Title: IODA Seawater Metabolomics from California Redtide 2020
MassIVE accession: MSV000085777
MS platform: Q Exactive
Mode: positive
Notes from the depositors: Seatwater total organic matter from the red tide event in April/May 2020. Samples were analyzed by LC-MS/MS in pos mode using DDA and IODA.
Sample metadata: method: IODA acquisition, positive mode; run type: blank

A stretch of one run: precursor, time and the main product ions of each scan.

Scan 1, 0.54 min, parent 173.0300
99.0037;110 122.0194;655 132.0037;336 150.0141;1000

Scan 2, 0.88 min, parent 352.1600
104.1074;1000 132.1020;221 352.1602;718

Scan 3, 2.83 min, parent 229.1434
93.0704;127 95.0496;88 95.0860;82 105.0702;91 107.0858;682 109.0651;217 109.1014;281 111.0444;94 111.0807;133 113.0600;93 123.0806;176 133.1012;1000 135.0806;81 147.1168;115 151.0754;208 151.1117;468 153.0547;123 153.0908;221 175.1118;224 193.1222;392 211.1325;95 229.1412;575

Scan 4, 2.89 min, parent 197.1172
81.0705;96 93.0704;166 95.0860;476 97.0653;152 99.0444;148 101.0601;126 107.0859;173 109.0651;338 109.1016;201 111.0808;134 119.0858;412 123.0806;552 133.1012;136 137.0600;226 137.0962;1000 139.0367;441 139.0753;909 151.0754;362 161.0961;652 179.0697;158 179.1066;927 197.1161;606

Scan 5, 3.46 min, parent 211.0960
81.0704;177 93.0704;167 95.0496;156 99.0445;220 107.0859;282 109.0651;786 109.1015;302 111.0444;257 111.0808;227 123.0806;698 135.0804;185 147.0804;199 151.0753;1000 151.1116;387 153.0546;580 153.0908;337 165.0910;397 165.1273;174 175.0754;175 193.0858;367 193.1212;175 211.0945;556

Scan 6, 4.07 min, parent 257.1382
79.0548;264 81.0704;189 95.0860;226 97.0653;510 109.0651;1000 109.1014;204 111.0808;415 113.0600;215 115.0756;282 123.0806;695 125.0598;342 137.0962;331 139.0754;325 161.0961;229 165.0911;263 175.1113;192 179.1065;373 181.0858;337 203.1064;177 221.1170;335 239.1279;336 257.1369;810

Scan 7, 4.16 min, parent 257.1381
79.0549;306 97.0653;864 101.0599;307 109.0652;787 111.0807;797 113.0602;359 115.0757;429 123.0807;631 125.0599;586 137.0963;370 139.0754;831 151.1121;295 155.0705;291 161.0961;388 165.0911;540 179.1067;574 181.0858;791 193.1226;305 221.1173;388 239.1279;416 242.0935;542 257.1373;1000

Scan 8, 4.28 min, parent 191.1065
91.0548;91 93.0703;138 101.0597;48 105.0702;158 107.0859;81 109.0654;75 117.0697;62 119.0857;79 121.1013;370 130.0771;48 130.0939;51 131.0353;52 131.0856;161 133.1012;75 135.0799;61 139.9815;49 145.1012;505 149.0962;1000 163.1118;162 173.0962;222 173.1323;93 191.1057;603

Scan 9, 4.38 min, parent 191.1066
87.0445;133 93.0705;189 97.1016;354 99.0810;187 105.0703;240 107.0857;225 109.0652;125 117.0701;111 119.0857;248 121.1013;402 131.0856;372 133.0650;104 133.1016;292 135.0804;147 145.1011;665 149.0961;1000 156.0741;134 158.1092;119 163.1120;280 173.0960;302 173.1324;268 191.1054;744

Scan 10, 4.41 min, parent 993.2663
91.9497;68 239.0267;218 279.0194;106 429.0820;50 455.0641;801 494.9850;64 495.0563;1000 649.1177;581

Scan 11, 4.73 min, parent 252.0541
101.0602;75 165.0912;55 193.0835;98 194.0870;291 203.0587;115 221.0701;40 229.0383;527 247.0489;1000

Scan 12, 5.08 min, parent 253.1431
93.0704;141 97.0652;195 107.0859;209 109.0652;202 109.1015;135 111.0807;295 123.0806;550 125.0599;229 133.1012;212 135.0805;427 137.0597;227 149.0961;177 151.1117;160 153.0910;266 175.1117;439 177.0909;368 193.1223;300 195.1014;515 211.1329;135 217.1221;166 235.1327;315 253.1417;1000
